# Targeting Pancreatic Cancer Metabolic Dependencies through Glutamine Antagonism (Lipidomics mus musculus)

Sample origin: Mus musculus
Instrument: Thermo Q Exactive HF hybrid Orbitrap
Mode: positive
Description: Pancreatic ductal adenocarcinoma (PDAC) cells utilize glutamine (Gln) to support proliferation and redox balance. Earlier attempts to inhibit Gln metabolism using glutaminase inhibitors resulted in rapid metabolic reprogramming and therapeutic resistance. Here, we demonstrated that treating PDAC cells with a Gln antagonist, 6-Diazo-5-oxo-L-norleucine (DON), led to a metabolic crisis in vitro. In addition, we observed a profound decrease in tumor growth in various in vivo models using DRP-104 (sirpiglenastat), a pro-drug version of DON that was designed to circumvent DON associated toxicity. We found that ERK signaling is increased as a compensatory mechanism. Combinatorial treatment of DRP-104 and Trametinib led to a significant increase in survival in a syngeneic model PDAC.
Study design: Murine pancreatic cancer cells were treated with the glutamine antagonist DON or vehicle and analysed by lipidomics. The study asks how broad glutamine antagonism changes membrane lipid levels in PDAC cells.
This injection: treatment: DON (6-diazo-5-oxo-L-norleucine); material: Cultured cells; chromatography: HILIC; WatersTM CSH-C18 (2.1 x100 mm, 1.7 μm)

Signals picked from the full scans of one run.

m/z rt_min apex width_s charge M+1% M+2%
728.523 8.35 1.7e5 9 1 44 12
750.505 8.35 1.8e4 8 1 52 -
756.554 8.35 1.7e4 8 1 43 -
704.513 8.39 1.4e4 10 - - -
1001.465 8.39 1.3e4 7 1 44 -
470.332 8.39 1.3e4 93 - - -
881.515 8.41 1.6e5 8 1 51 15
599.504 8.41 1.5e5 7 1 44 9
903.497 8.41 9.2e4 8 1 52 15
859.535 8.41 8.1e4 7 1 60 15
988.475 8.41 2.5e4 8 1 56 -
708.554 8.43 1.3e4 8 1 38 -
575.503 8.45 1.5e5 9 1 40 9
835.533 8.45 7.1e4 10 1 55 15
734.497 8.45 5.4e4 8 1 36 23
964.475 8.45 2.4e4 12 1 51 -
857.515 8.48 1.3e5 10 1 49 -
879.497 8.48 7.2e4 10 1 53 -
523.472 8.48 1.4e4 8 - - -
977.465 8.48 1.4e4 8 1 39 -
804.611 8.54 2.8e4 8 1 54 -
449.360 8.56 4.6e4 6 1 26 -
427.378 8.58 1.8e5 6 1 31 68
778.538 8.58 8.1e4 9 1 45 13
485.431 8.58 7.6e4 8 1 29 -
444.404 8.58 4.6e4 6 1 28 -
697.525 8.61 1.8e5 8 1 40 10
395.349 8.61 1.4e5 8 1 27 -
469.365 8.61 8.2e4 6 1 33 8
817.474 8.61 1.4e4 6 1 34 -
754.538 8.63 1.6e5 8 1 48 11
1014.490 8.63 3.5e4 12 1 61 23
784.512 8.63 3.0e4 8 1 44 -
776.520 8.63 2.0e4 8 1 51 -
1027.480 8.63 1.9e4 9 1 54 -
1049.462 8.63 1.9e4 10 1 48 -
923.496 8.63 1.5e4 10 1 63 -
755.484 8.63 1.4e4 6 - - -
728.522 8.65 1.7e5 12 1 44 13
929.512 8.65 1.4e5 10 1 58 14
885.549 8.65 1.3e5 8 1 50 18
750.504 8.65 2.0e4 12 1 41 -
824.645 8.67 1.3e4 5 - - -
760.512 8.69 8.2e4 12 1 42 13
706.538 8.71 2.9e4 8 1 47 -
554.905 8.71 2.2e4 5 - - -
690.506 8.74 5.2e4 12 1 43 -
782.496 8.74 4.0e4 17 1 42 -
933.546 8.74 1.9e4 10 1 63 -
955.528 8.74 1.3e4 8 1 36 -
785.466 8.76 8.1e4 8 1 48 9
738.528 8.76 4.1e4 14 1 40 -
928.591 8.76 3.8e4 8 1 49 -
810.528 8.76 3.6e4 13 1 49 15
758.447 8.76 3.3e4 8 1 49 30
820.437 8.76 2.5e4 9 1 44 -
743.483 8.76 2.2e4 14 1 55 -
843.424 8.76 1.7e4 8 - - -
716.462 8.76 1.5e4 8 - - -
550.491 8.78 2.1e4 16 - - -
798.455 8.78 1.7e4 8 1 53 -
765.465 8.78 1.5e4 12 1 39 -
870.444 8.78 1.5e4 7 1 41 -
734.569 8.78 1.2e4 9 - - -
366.373 8.80 1.5e4 8 - - -
469.329 8.82 4.1e4 71 - - -
836.540 8.85 2.0e4 21 1 51 -
748.549 8.85 1.5e4 8 - - -
506.403 8.85 1.4e4 64 - - -
854.567 8.87 1.8e4 16 1 53 -
551.895 8.87 1.5e4 7 - - -
804.554 8.89 1.1e5 8 1 46 13
826.536 8.89 1.4e4 9 1 55 -
791.481 8.91 2.0e4 14 - - -
732.554 8.91 1.6e4 10 1 56 -
747.517 8.91 1.5e4 13 - - -
764.543 8.93 6.4e4 14 1 39 10
662.512 8.93 5.6e4 9 1 40 -
808.519 8.95 6.7e4 8 1 54 -
864.560 8.95 2.1e4 8 1 46 -
587.503 8.95 1.5e4 8 1 40 -
893.497 8.95 1.3e4 7 - - -
712.528 8.95 1.3e4 8 1 57 -
878.575 8.98 7.2e4 14 - - -
553.390 8.98 5.6e4 28 1 34 -
843.490 8.98 2.9e4 8 1 47 -
905.513 8.98 2.8e4 14 1 53 -
861.549 8.98 2.5e4 14 1 50 27
781.500 8.98 2.5e4 8 - - -
821.508 8.98 2.3e4 8 - - -
866.478 8.98 1.9e4 8 1 22 -
739.514 8.98 1.5e4 7 1 39 -
799.528 8.98 1.3e4 7 - - -
650.512 8.98 1.3e4 8 - - -
531.408 9.00 1.4e5 26 1 33 6
883.531 9.00 4.7e4 16 1 50 -
738.543 9.00 3.9e4 8 1 43 17
462.146 9.00 1.9e4 12 1 30 -
602.522 9.00 1.8e4 16 - - -
589.461 9.02 8.4e4 29 1 34 9
716.522 9.02 6.8e4 13 1 45 -
769.499 9.02 3.2e4 14 1 47 -
782.590 9.02 1.4e4 9 - - -
846.453 9.07 4.5e4 11 1 52 -
601.519 9.07 4.2e4 14 - - -
879.579 9.07 3.7e4 16 1 45 -
811.482 9.09 1.3e5 9 1 42 12
784.463 9.09 4.2e4 9 1 43 30
808.506 9.09 3.5e4 9 1 50 -
824.471 9.09 2.9e4 9 1 44 -
742.478 9.09 2.8e4 8 1 53 -
869.440 9.09 2.4e4 9 - - -
727.006 9.09 1.9e4 5 - - -
802.490 9.09 1.9e4 8 1 41 -
762.577 9.09 1.6e4 9 1 62 -
805.558 9.09 1.4e4 7 - - -
703.524 9.09 1.4e4 8 - - -
896.459 9.13 1.6e4 9 1 36 -
774.564 9.15 1.5e4 11 1 57 -
688.528 9.17 3.7e4 12 1 51 14
890.575 9.20 2.4e4 8 1 64 -
742.538 9.20 2.2e4 13 1 48 -
895.531 9.20 1.5e4 9 1 61 -
902.575 9.22 1.6e5 8 1 53 14
533.884 9.22 9.6e4 5 1 22 47
597.936 9.22 9.0e4 5 1 19 -
555.889 9.22 8.9e4 5 1 17 -
907.531 9.22 8.8e4 8 1 55 15
625.519 9.22 6.9e4 8 1 45 11
578.905 9.22 5.9e4 5 - - -
929.513 9.22 5.0e4 8 1 51 15
885.549 9.22 4.4e4 8 1 52 -
593.942 9.22 4.3e4 5 - - -
537.915 9.22 3.1e4 5 - - -
574.911 9.22 2.7e4 5 - - -
554.906 9.22 2.1e4 5 - - -
553.894 9.22 1.9e4 5 - - -
593.906 9.22 1.7e4 7 - - -
1014.490 9.22 1.7e4 8 1 40 -
531.889 9.22 1.5e4 7 - - -
551.896 9.22 1.4e4 5 - - -
619.919 9.22 1.3e4 22 - - -
595.942 9.22 1.3e4 5 - - -
776.520 9.24 5.0e4 9 1 56 -
764.560 9.24 2.8e4 7 1 50 -
794.533 9.28 4.0e4 9 1 49 -
852.559 9.28 2.4e4 18 - - -
786.527 9.28 1.5e4 17 - - -
847.604 9.28 1.3e4 8 - - -
723.541 9.33 5.6e4 9 1 43 -
738.564 9.33 4.5e4 8 1 44 16
586.556 9.33 2.5e4 9 1 53 -
793.497 9.35 1.6e4 9 - - -
878.575 9.37 9.4e4 8 1 51 19
601.519 9.37 6.5e4 8 1 37 -
883.531 9.37 6.3e4 9 1 45 19
905.512 9.37 3.6e4 8 1 46 -
766.559 9.37 3.4e4 8 1 38 -
771.515 9.37 3.2e4 8 1 38 -
861.549 9.37 3.0e4 9 1 49 -
749.533 9.37 2.0e4 8 1 39 -
769.498 9.39 1.7e4 18 - - -
563.503 9.39 1.5e4 8 - - -
895.456 9.39 1.5e4 9 - - -
828.506 9.39 1.4e4 7 - - -
837.497 9.41 8.5e4 9 1 41 11
872.469 9.41 3.0e4 8 1 32 -
810.479 9.41 2.8e4 9 - - -
834.523 9.41 2.7e4 8 1 58 -
768.494 9.41 1.9e4 7 - - -
840.559 9.41 1.7e4 10 1 45 -
850.487 9.41 1.7e4 9 1 48 -
808.585 9.41 1.6e4 9 1 59 -
788.591 9.41 1.6e4 8 1 53 -
728.523 9.43 2.3e4 9 - - -
523.472 9.43 1.7e4 12 1 36 -
612.571 9.46 9.8e4 9 1 46 12
514.534 9.46 3.0e4 9 1 48 -
638.476 9.46 2.9e4 13 1 34 -
762.506 9.48 4.3e4 8 1 50 15
383.330 9.48 3.4e4 7 1 26 -
810.528 9.48 1.3e4 8 - - -
699.541 9.52 3.0e4 9 1 48 -
755.557 9.52 2.5e4 8 - - -
530.454 9.52 2.3e4 8 - - -
677.559 9.54 1.3e5 8 1 37 9
830.569 9.54 2.0e4 10 1 43 -
850.251 9.54 1.2e4 7 - - -
802.535 9.57 6.4e4 8 1 55 12
760.512 9.57 2.1e4 12 1 51 -
887.513 9.57 1.4e4 6 - - -
692.522 9.59 1.0e5 9 1 40 13
676.527 9.59 1.4e4 24 1 42 -
618.513 9.59 1.4e4 60 - - -
553.390 9.61 8.1e4 65 1 35 -
890.575 9.61 6.1e4 8 1 54 13
895.531 9.61 3.8e4 8 1 47 -
613.519 9.61 2.4e4 8 1 52 -
742.538 9.61 2.3e4 9 - - -
917.512 9.61 1.7e4 8 1 71 -
